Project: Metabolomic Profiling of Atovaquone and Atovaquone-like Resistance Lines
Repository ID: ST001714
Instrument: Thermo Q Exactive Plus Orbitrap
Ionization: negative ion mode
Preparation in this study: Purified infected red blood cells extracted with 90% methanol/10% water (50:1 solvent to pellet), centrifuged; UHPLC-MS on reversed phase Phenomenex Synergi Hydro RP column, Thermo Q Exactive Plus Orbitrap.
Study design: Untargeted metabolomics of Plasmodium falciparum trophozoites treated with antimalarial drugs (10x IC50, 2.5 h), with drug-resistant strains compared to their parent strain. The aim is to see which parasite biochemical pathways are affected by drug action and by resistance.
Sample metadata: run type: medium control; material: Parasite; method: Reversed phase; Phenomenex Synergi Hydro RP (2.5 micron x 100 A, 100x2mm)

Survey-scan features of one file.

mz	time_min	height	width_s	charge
274.962	10.47	2.8e5	14	1
220.996	10.47	2.7e5	12	-
245.114	10.47	2.5e5	8	1
254.959	10.47	2.5e5	14	-
261.029	10.47	2.4e5	10	-
158.939	10.47	2.0e5	40	-
238.969	10.47	1.7e5	14	-
392.966	10.47	1.6e5	8	1
168.914	10.47	1.6e5	13	-
220.960	10.47	1.4e5	12	-
162.842	10.47	1.4e5	11	-
398.982	10.47	1.2e5	14	-
178.943	10.47	1.2e5	11	-
170.911	10.47	1.1e5	12	-
292.935	10.47	9.8e4	12	-
186.887	10.47	9.6e4	10	-
356.965	10.47	9.2e4	13	-
360.977	10.47	8.9e4	7	-
164.839	10.48	1.3e5	7	-
302.963	10.48	8.8e4	14	-
231.979	10.48	8.0e4	17	-
110.958	10.51	4.7e5	8	-
162.042	10.52	9.9e4	7	-
206.032	10.53	2.5e5	7	1
153.031	10.55	2.6e5	6	1
257.819	10.57	9.1e4	30	-
255.822	10.60	8.7e4	31	-
232.975	10.64	8.4e4	61	-
372.171	10.67	1.5e5	45	-
153.869	10.83	2.2e5	83	-
175.025	10.95	8.9e4	9	-
197.808	10.96	4.5e5	74	-
155.866	10.96	1.3e5	85	-
201.041	10.99	1.5e5	8	1
177.077	11.00	1.0e5	28	-
274.203	11.07	1.5e5	50	1
276.199	11.09	2.2e5	44	-
250.158	11.09	1.0e5	45	-
272.140	11.10	1.4e5	44	1
217.065	11.10	1.4e5	7	-
310.169	11.16	8.6e4	44	-
296.184	11.17	5.0e5	46	1
172.991	11.24	3.7e5	7	1
437.214	11.29	2.0e5	6	1
316.080	11.29	1.5e5	7	-
286.091	11.29	9.2e4	6	-
276.062	11.30	5.8e5	6	1
318.029	11.30	4.9e5	8	1
195.811	11.30	3.5e5	73	-
281.099	11.30	3.1e5	7	1
204.124	11.30	1.3e5	53	-
146.082	11.30	9.0e4	7	-
199.805	11.31	2.2e5	77	-
116.035	11.32	1.4e5	29	-
382.110	11.32	8.1e4	7	-
204.124	11.33	1.3e5	3	-
181.026	11.34	1.4e5	7	-
126.953	11.40	2.2e5	6	-
145.041	11.46	1.7e5	8	-
164.035	11.46	1.4e5	7	-
238.085	11.49	1.4e5	46	-
209.059	11.51	5.9e5	48	1
224.056	11.51	1.6e5	6	1
219.087	11.51	1.0e5	70	-
233.103	11.52	5.1e5	47	1
262.130	11.52	8.7e4	42	-
141.055	11.59	2.3e5	30	-
110.025	11.65	2.2e5	7	-
208.075	11.66	2.1e5	97	-
216.161	11.69	1.1e5	56	-
263.007	11.77	2.3e5	134	-
277.076	11.79	2.6e5	7	1
162.020	11.79	9.1e4	7	-
141.055	11.81	2.6e5	25	-
222.090	11.81	2.4e5	84	-
232.119	11.81	1.4e5	157	-
246.135	11.81	1.3e5	134	-
235.072	11.82	1.2e5	7	-
282.098	11.85	9.1e4	7	-
273.066	11.88	2.6e5	48	1
327.038	11.88	2.5e5	145	1
131.035	11.89	2.2e5	31	-
147.001	11.89	8.5e4	75	-
155.033	11.90	2.1e5	134	-
355.069	11.90	1.1e5	52	-
183.027	11.93	2.6e5	36	-
158.983	11.96	1.1e5	38	-
265.003	11.96	8.8e4	133	-
247.072	11.99	1.1e5	15	1
251.051	12.00	5.0e5	133	-
279.083	12.00	1.8e5	46	1
161.046	12.00	1.5e5	22	-
112.004	12.02	1.6e5	6	-
145.004	12.04	2.4e5	80	-
115.004	12.05	2.6e5	18	-
333.055	12.05	1.0e5	138	-
199.109	12.10	1.1e5	9	-
289.213	12.10	1.0e5	77	-
373.307	12.10	9.4e4	106	-
352.159	12.12	9.9e4	54	-
114.092	12.17	2.0e5	44	-
154.015	12.17	1.6e5	7	-
286.152	12.17	1.1e5	80	-
170.082	12.17	1.1e5	218	-
373.116	12.17	8.6e4	7	-
158.119	12.18	4.1e5	130	-
219.143	12.18	3.9e5	89	-
195.099	12.18	1.8e5	67	-
204.124	12.18	1.7e5	62	1
157.051	12.18	1.7e5	15	-
265.169	12.18	1.4e5	78	-
133.014	12.22	4.7e5	15	-
284.155	12.27	1.8e5	76	-
279.184	12.32	2.4e5	20	1
147.030	12.32	1.4e5	36	-
210.090	12.32	9.7e4	91	-
144.066	12.34	1.7e5	9	-
167.033	12.35	1.2e5	10	-
282.207	12.39	8.4e4	17	-
303.229	12.41	9.5e4	21	-
272.223	12.43	8.5e4	25	1
200.166	12.44	5.3e5	31	1
151.061	12.47	2.7e5	6	-
210.150	12.47	1.5e5	21	1
204.124	12.47	1.3e5	45	-
125.061	12.49	8.0e4	10	-
217.108	12.50	9.8e4	128	-
160.025	12.51	1.8e5	10	-
174.113	12.52	8.5e4	147	-
304.161	12.54	2.8e5	18	-
306.158	12.54	1.9e5	17	-
333.232	12.54	1.5e5	27	1
259.203	12.55	9.3e4	13	-
233.103	12.58	6.3e5	10	1
234.135	12.58	1.1e5	116	1
151.061	12.59	3.1e5	15	-
244.192	12.59	2.3e5	24	-
288.099	12.59	8.5e4	7	-
259.130	12.59	8.3e4	6	-
165.019	12.60	1.1e5	6	-
127.040	12.63	1.3e5	24	-
147.066	12.65	3.3e5	18	1
176.039	12.66	8.1e4	6	-
219.077	12.67	9.1e4	6	-
117.056	12.72	6.3e5	21	1
292.096	12.72	3.5e5	11	-
173.045	12.72	2.6e5	15	-
150.056	12.72	2.2e5	39	-
131.035	12.72	1.8e5	13	-
294.093	12.72	1.1e5	10	1
279.058	12.74	3.5e5	6	1
325.084	12.74	1.2e5	5	-
202.109	12.76	1.3e5	23	-
112.040	12.77	1.6e5	12	-
227.090	12.81	2.0e5	17	-
203.046	12.81	9.2e4	13	-
238.085	12.82	3.7e5	20	1
188.093	12.83	1.5e5	12	-
175.061	12.84	1.4e5	12	-
151.061	12.86	2.7e5	11	-
300.099	12.86	2.3e5	6	1
266.153	12.87	2.2e5	26	-
258.207	12.91	6.2e5	18	1
175.025	12.91	1.8e5	7	-
290.197	12.91	9.3e4	24	-
226.099	12.91	8.0e4	6	-
194.989	12.93	1.2e5	13	-
272.140	12.93	9.1e4	59	-
259.130	12.94	1.8e5	7	1
272.223	12.95	9.6e4	18	1
212.911	12.95	8.2e4	12	-
154.087	12.99	3.3e5	22	-
286.239	13.00	1.6e5	9	1
171.066	13.04	3.2e5	23	1
185.082	13.04	2.7e5	23	1
197.808	13.04	2.6e5	50	-
195.811	13.04	2.1e5	50	-
189.040	13.04	1.5e5	18	-
207.015	13.04	1.4e5	12	-
199.805	13.04	1.3e5	50	-
280.132	13.05	4.0e5	45	-
282.129	13.05	1.2e5	45	1
219.124	13.06	2.2e5	46	-
323.042	13.06	1.5e5	7	-
153.869	13.06	9.2e4	50	-
168.067	13.07	2.8e5	68	1
130.051	13.07	1.8e5	13	-
347.086	13.07	1.6e5	6	1
179.020	13.07	1.0e5	8	-
377.294	13.07	8.4e4	15	-
310.200	13.07	8.4e4	14	-
141.055	13.08	1.5e5	4	-
209.030	13.10	9.2e4	10	-
244.155	13.12	1.5e5	45	-
304.177	13.12	9.2e4	48	-
165.056	13.15	9.7e4	13	-
149.009	13.16	8.1e4	9	-
141.056	13.20	3.6e5	14	1
250.122	13.20	3.4e5	36	-
160.935	13.20	3.3e5	49	-
242.213	13.20	2.0e5	14	1
158.082	13.20	1.4e5	23	-
246.038	13.20	1.4e5	7	-
173.036	13.20	1.3e5	7	-
120.045	13.20	1.2e5	6	-
252.119	13.20	1.2e5	36	-
204.942	13.20	8.7e4	49	-
202.109	13.25	1.9e5	21	-
181.098	13.25	9.9e4	19	-
274.166	13.26	3.4e5	36	1
175.097	13.26	1.5e5	24	-
151.061	13.28	2.8e5	36	-
204.124	13.28	1.2e5	23	-
264.137	13.28	1.1e5	52	-
136.040	13.29	8.9e4	7	-
386.034	13.30	3.4e5	6	1
186.077	13.31	1.3e5	8	-
199.007	13.31	1.2e5	6	-
264.992	13.31	1.2e5	6	-
138.971	13.34	1.6e5	7	-
213.075	13.37	1.8e5	12	-
142.051	13.38	1.0e5	9	-
272.223	13.38	9.2e4	17	-
173.036	13.39	2.3e5	5	1
368.154	13.40	1.5e5	24	-
231.179	13.41	1.1e5	19	-
262.122	13.41	9.1e4	17	-
209.046	13.43	2.0e5	7	-
112.040	13.43	1.5e5	7	-
268.132	13.43	1.1e5	21	-
254.103	13.43	1.1e5	7	-
189.077	13.44	2.8e5	10	-
252.137	13.44	1.0e5	19	-
129.056	13.46	3.0e5	11	-
299.234	13.46	2.5e5	13	-
127.076	13.46	1.9e5	21	-
240.124	13.47	1.0e5	32	-
228.160	13.47	8.9e4	24	-
159.939	13.47	8.8e4	49	-
208.111	13.47	8.7e4	11	-
242.176	13.47	8.6e4	10	-
159.066	13.48	5.9e5	12	1
332.984	13.48	1.7e5	5	-
180.860	13.48	8.0e4	6	-
134.895	13.49	1.9e5	21	-
186.114	13.49	1.6e5	16	-
260.150	13.49	1.5e5	37	-
217.046	13.49	1.2e5	5	-
232.155	13.50	2.6e5	16	1
198.077	13.51	2.0e5	5	-
136.077	13.51	1.7e5	8	-
125.061	13.51	1.2e5	5	-
159.894	13.51	9.3e4	8	-
176.909	13.51	8.2e4	7	-
129.092	13.52	3.8e5	5	1
154.919	13.52	2.3e5	3	-
247.072	13.52	2.0e5	4	-
203.056	13.52	1.8e5	5	-
200.945	13.52	1.4e5	2	-
207.992	13.52	1.4e5	4	-
162.893	13.52	1.4e5	8	-
188.093	13.52	9.5e4	5	-
256.013	13.52	9.2e4	4	-
164.889	13.52	9.1e4	6	-
160.893	13.52	9.1e4	8	-
204.904	13.52	8.8e4	7	-
156.895	13.52	8.6e4	7	-
115.040	13.53	5.7e5	9	1
348.185	13.53	4.1e5	2	1
157.087	13.53	3.6e5	7	1
198.992	13.53	3.5e5	3	-
191.020	13.53	3.1e5	4	-
201.981	13.53	2.8e5	4	-
408.969	13.53	2.4e5	4	-
157.992	13.53	1.6e5	4	-
336.859	13.53	1.5e5	2	-
138.971	13.53	1.3e5	5	-
174.085	13.53	1.0e5	5	-
169.087	13.53	8.8e4	7	-
133.014	13.53	8.6e4	5	-
192.031	13.53	8.6e4	3	-
173.009	13.53	8.5e4	6	-
142.963	13.55	1.8e5	6	-
260.839	13.55	1.1e5	6	-
299.044	13.55	9.6e4	5	-
440.132	13.56	4.0e5	5	1
194.892	13.56	1.4e5	2	3
139.971	13.57	2.7e5	5	-
178.913	13.57	1.4e5	2	-
538.100	13.58	4.4e5	6	1
219.562	13.58	3.5e5	5	2
194.898	13.58	3.1e5	5	-
194.878	13.58	1.7e5	4	-
636.068	13.58	1.5e5	5	1
116.928	13.59	1.6e5	2	-
293.894	13.59	1.2e5	9	-
764.160	13.59	8.5e4	11	-
463.951	13.60	5.4e5	9	-
422.047	13.60	2.9e5	10	-
412.844	13.60	2.1e5	13	-
747.134	13.60	1.4e5	9	1
194.541	13.60	1.1e5	4	-
874.855	13.60	9.2e4	9	-
294.890	13.61	6.2e5	9	-
198.918	13.61	3.3e5	9	-
198.927	13.61	2.4e5	8	-
151.061	13.61	2.3e5	4	-
691.071	13.61	1.6e5	9	1
465.947	13.61	1.0e5	9	-
197.922	13.61	8.5e4	8	-
294.899	13.62	1.2e5	8	-
143.071	13.63	8.4e4	3	-
194.963	13.64	1.0e5	6	-
194.977	13.64	1.0e5	6	-
194.955	13.65	4.8e5	8	-
194.901	13.65	4.7e5	3	-
194.895	13.65	1.6e5	3	-
154.966	13.67	1.4e5	3	-
194.903	13.67	8.9e4	4	-
157.087	13.68	1.6e5	3	-
820.223	13.68	1.4e5	12	-
184.974	13.69	1.5e5	13	-
541.996	13.70	8.1e4	15	-
189.982	13.72	5.0e5	7	1
145.992	13.72	2.3e5	7	-
142.963	13.72	2.0e5	8	-
287.949	13.72	1.7e5	8	-
330.842	13.72	1.4e5	18	-
316.873	13.73	8.9e4	18	-
166.966	13.74	1.0e5	7	-
170.943	13.75	2.8e5	5	-
218.905	13.75	1.9e5	19	-
198.991	13.75	8.8e4	10	-
234.976	13.77	5.1e5	49	1
200.986	13.77	4.1e5	5	1
191.093	13.77	3.2e5	5	-
131.071	13.77	3.1e5	22	-
254.949	13.77	3.0e5	13	-
151.061	13.77	2.6e5	111	-
162.056	13.77	2.6e5	5	1
190.051	13.77	2.2e5	6	1
141.056	13.77	2.0e5	34	1
332.008	13.77	2.0e5	6	1
203.056	13.77	1.8e5	11	-
299.234	13.77	1.6e5	27	1
202.108	13.77	1.5e5	14	-
227.964	13.77	1.3e5	5	-
332.190	13.77	1.0e5	13	-
197.885	13.77	1.0e5	10	-
171.066	13.78	4.9e5	9	1
235.072	13.78	2.7e5	5	1
189.077	13.78	2.4e5	28	-
219.143	13.78	2.2e5	47	-
348.185	13.78	2.1e5	8	1
263.007	13.78	1.2e5	11	-
199.097	13.80	1.4e5	8	-
248.997	13.81	4.8e5	7	1
191.092	13.81	3.3e5	12	1
115.040	13.81	2.9e5	22	-
336.859	13.81	2.1e5	8	-
134.895	13.81	2.0e5	63	-
168.981	13.81	1.8e5	8	-
373.307	13.81	1.6e5	11	-
215.093	13.81	1.2e5	13	-
163.040	13.81	1.2e5	7	-
174.113	13.81	1.1e5	43	-
250.158	13.81	9.6e4	8	-
238.891	13.81	9.3e4	8	-
138.056	13.81	8.1e4	7	-
194.095	13.82	4.2e5	43	-
156.067	13.82	2.1e5	23	-
211.969	13.82	1.7e5	7	-
276.199	13.83	1.5e5	41	1
183.989	13.83	1.4e5	7	-
154.919	13.84	2.4e5	16	-
200.945	13.84	1.5e5	14	-
196.092	13.84	1.4e5	41	-
112.004	13.84	1.1e5	6	-
233.103	13.84	1.1e5	10	-
190.015	13.85	2.3e5	5	-
117.056	13.85	8.4e4	44	-
158.119	13.86	5.3e5	42	-
296.184	13.86	2.0e5	39	1
211.098	13.86	1.4e5	8	-
287.985	13.86	1.0e5	7	-
204.124	13.86	1.0e5	41	-
153.869	13.86	9.7e4	41	-
246.171	13.87	1.5e5	43	1
266.153	13.87	1.5e5	16	1
290.197	13.87	1.0e5	16	-
196.976	13.89	3.2e5	6	-
138.985	13.89	2.3e5	8	-
188.035	13.89	1.8e5	7	1
236.056	13.89	1.8e5	6	-
158.009	13.89	1.0e5	7	-
186.041	13.89	8.6e4	6	-
153.056	13.89	8.2e4	52	-
291.181	13.91	3.1e5	7	1
181.064	13.91	2.6e5	9	-
191.090	13.91	2.2e5	9	-
